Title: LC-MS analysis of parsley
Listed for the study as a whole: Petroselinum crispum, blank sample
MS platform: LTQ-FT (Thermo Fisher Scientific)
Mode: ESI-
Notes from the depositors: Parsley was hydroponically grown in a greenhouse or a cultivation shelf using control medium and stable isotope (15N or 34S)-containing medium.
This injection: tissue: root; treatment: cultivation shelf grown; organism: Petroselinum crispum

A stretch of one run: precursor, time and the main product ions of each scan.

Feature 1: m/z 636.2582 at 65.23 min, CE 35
527.326 5
560.204 11
561.331 26
587.408 10
604.227 30
605.266 100
619.425 4

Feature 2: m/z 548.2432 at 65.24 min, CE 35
254.120 7
272.036 4
275.304 4
419.365 9
455.361 15
486.377 6
504.403 26
530.373 100

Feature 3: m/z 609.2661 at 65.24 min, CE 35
302.232 6
376.217 3
385.332 3
390.339 7
406.254 6
459.512 6
473.398 9
491.379 11
505.448 4
517.194 40
533.005 3
533.633 3
577.141 100
591.427 3

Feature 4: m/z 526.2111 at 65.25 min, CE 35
167.900 13
196.010 54
214.143 16
268.195 5
296.074 10
347.051 5
384.703 4
438.362 5
446.477 6
474.105 3
490.462 6
508.301 100

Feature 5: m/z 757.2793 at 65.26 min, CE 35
343.067 9
359.229 14
369.200 27
385.296 21
403.342 35
413.376 17
435.189 18
447.170 89
479.123 42
481.137 23
665.259 9
713.260 11
721.152 9
739.230 100

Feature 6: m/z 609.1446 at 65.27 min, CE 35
302.217 16
319.190 5
385.301 4
388.127 3
390.309 8
406.353 5
417.179 5
458.898 4
473.323 8
491.198 10
515.181 7
517.260 26
533.268 7
577.271 100

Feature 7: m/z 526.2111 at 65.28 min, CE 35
196.026 100
208.206 8
214.140 18
276.105 3
293.354 6
479.154 4
479.961 11
482.117 14
491.912 8
508.264 88
509.548 10
511.164 7

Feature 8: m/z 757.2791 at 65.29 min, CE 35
359.224 27
369.210 46
385.164 12
403.094 81
413.215 19
447.296 100
460.939 9
479.178 35
513.409 12
533.084 8
587.230 21
628.536 13
713.335 10
739.235 96

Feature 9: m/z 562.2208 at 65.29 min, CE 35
179.073 7
269.175 100
272.091 27
289.313 9
306.101 87
431.275 31
444.475 14
466.359 13
484.432 23
510.621 7
516.417 10
518.316 21
528.366 10
544.202 29

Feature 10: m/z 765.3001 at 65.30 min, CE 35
473.131 8
489.227 10
507.217 100
747.265 3

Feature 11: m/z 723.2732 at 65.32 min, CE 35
231.118 17
263.210 13
318.030 29
369.257 19
413.326 15
429.201 21
447.150 39
645.254 23
671.481 20
677.178 14
679.087 16
689.377 98
704.722 24
705.437 100

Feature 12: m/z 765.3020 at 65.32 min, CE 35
377.391 4
473.284 6
489.240 15
507.271 100

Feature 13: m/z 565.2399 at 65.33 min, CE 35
254.071 52
255.213 29
269.197 28
271.177 35
272.232 57
306.185 63
307.190 38
469.363 65
503.452 21
505.334 37
519.217 100
521.360 91
545.693 32
547.273 78

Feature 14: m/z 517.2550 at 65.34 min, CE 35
229.216 14
273.935 10
363.140 15
371.378 12
374.139 9
399.268 9
413.312 10
439.351 22
454.212 89
457.461 100
471.308 46
473.501 16
481.284 7
499.327 31

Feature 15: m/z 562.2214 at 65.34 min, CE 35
197.219 7
254.318 9
269.055 100
272.084 20
272.988 8
306.181 72
311.023 8
431.352 21
444.316 8
469.513 11
500.483 14
509.426 12
518.236 21
544.120 25

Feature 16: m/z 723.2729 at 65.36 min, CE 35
231.023 18
266.147 11
318.186 18
325.257 13
369.245 28
403.201 23
429.112 42
447.220 51
635.465 11
645.378 18
671.478 11
679.160 26
689.345 66
705.357 100

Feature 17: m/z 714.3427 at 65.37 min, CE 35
272.046 27
288.150 15
306.160 100
441.469 37
502.240 4
560.841 4
627.290 6
630.127 4
633.696 4
653.064 8
682.914 6
690.573 7
695.749 9
696.561 18

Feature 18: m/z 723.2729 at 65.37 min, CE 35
231.089 27
275.068 14
318.256 17
351.172 18
369.309 25
429.271 67
447.250 100
644.686 17
679.469 33
680.366 14
689.356 64
690.396 48
705.246 79
706.335 55

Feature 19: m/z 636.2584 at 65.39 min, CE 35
315.280 8
379.926 5
526.324 6
560.436 4
561.538 18
562.447 34
576.244 4
587.436 7
588.482 10
593.695 7
604.138 3
605.389 40
606.300 100
620.441 7

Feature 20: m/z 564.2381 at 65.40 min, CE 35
179.207 21
210.166 8
254.142 60
269.024 46
270.149 57
272.111 100
291.235 19
306.115 79
308.297 8
427.762 10
432.174 13
435.255 21
520.333 7
546.323 37

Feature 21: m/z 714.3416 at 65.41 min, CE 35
254.122 14
272.121 16
306.085 100
441.191 24
455.409 5
557.587 4
560.313 5
666.950 5
669.625 6
670.564 4
676.079 4
687.566 4
692.426 5
696.566 6

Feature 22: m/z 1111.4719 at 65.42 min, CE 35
794.352 14
838.421 14
982.392 9
1049.477 31
1067.525 100
1093.493 6

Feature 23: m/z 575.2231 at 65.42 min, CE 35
173.023 6
363.137 5
401.211 100
413.401 10
423.401 6
437.271 6
457.381 28
471.402 18
489.088 4
503.317 5
529.482 4
531.241 18
547.484 15
556.960 24

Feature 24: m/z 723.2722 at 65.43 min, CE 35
275.228 21
318.162 23
369.229 23
413.207 26
429.186 72
447.162 100
448.229 23
661.426 18
679.258 23
680.154 19
689.179 74
690.265 46
705.309 94
706.390 54

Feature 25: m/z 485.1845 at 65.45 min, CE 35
405.235 100
413.406 37
423.447 53
438.666 48
441.447 79
447.241 72
448.262 43
449.290 61
450.197 41
455.441 55
465.463 31
467.115 84
469.535 40
470.383 51

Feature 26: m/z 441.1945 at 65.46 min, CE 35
193.131 30
195.109 11
219.227 35
235.120 9
249.207 14
253.132 100
259.135 18
277.292 24
279.237 9
293.289 76
311.200 88
323.154 9
381.207 49
399.173 54

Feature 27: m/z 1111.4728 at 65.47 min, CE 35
742.491 3
794.563 18
838.369 12
920.507 4
938.381 3
982.732 6
1015.369 3
1049.495 27
1067.554 100
1093.310 8

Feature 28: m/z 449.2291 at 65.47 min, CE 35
134.021 10
160.113 17
228.133 7
245.085 100
260.895 5
270.218 5
277.164 11
321.228 76
355.408 7
372.213 6
373.354 11
387.382 7
403.150 11
431.175 7

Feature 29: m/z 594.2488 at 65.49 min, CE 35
254.181 52
272.099 90
299.324 4
321.236 100
413.900 5
465.281 9
549.914 13
550.550 15
575.725 4
576.367 33

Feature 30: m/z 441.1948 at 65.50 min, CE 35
193.074 19
195.217 16
219.098 24
235.146 13
245.183 7
253.187 100
259.213 24
277.328 20
289.044 8
293.172 63
311.252 81
319.181 9
381.271 57
399.301 60
